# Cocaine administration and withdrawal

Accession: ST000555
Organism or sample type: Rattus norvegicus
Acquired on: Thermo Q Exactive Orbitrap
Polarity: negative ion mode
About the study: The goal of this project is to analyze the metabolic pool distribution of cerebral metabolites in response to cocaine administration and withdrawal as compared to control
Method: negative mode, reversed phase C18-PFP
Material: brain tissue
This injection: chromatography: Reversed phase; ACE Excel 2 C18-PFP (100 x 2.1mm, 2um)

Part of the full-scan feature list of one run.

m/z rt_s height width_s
957.1 370 1.0e4 5
781.7 370 1.0e4 2
803.7 370 9.5e3 5
855.5 370 9.2e3 10
866.1 370 8.7e3 6
667.0 370 8.5e3 7
921.3 370 7.8e3 8
976.7 370 7.2e3 9
839.8 370 5.9e3 8
617.8 370 5.8e3 4
912.1 371 3.0e4 5
878.4 371 2.5e4 14
392.6 371 1.2e4 9
948.1 371 1.2e4 9
280.5 371 1.1e4 7
920.7 371 1.1e4 6
482.4 371 8.6e3 5
563.6 371 8.0e3 6
841.7 371 7.6e3 5
780.6 371 7.6e3 5
816.0 371 7.4e3 7
817.4 371 7.1e3 3
915.3 371 3.1e4 16
959.0 371 3.1e4 12
821.7 371 3.0e4 5
688.6 371 2.4e4 8
441.3 371 2.0e4 3
425.3 371 1.7e4 3
966.1 371 1.2e4 7
933.3 371 1.2e4 3
825.1 371 1.2e4 4
985.8 371 1.1e4 3
801.3 371 1.0e4 14
720.6 371 1.0e4 4
983.0 371 9.9e3 5
978.1 371 8.5e3 4
996.5 371 7.7e3 3
369.4 371 6.8e3 3
736.9 371 6.2e3 4
657.4 371 6.1e3 6
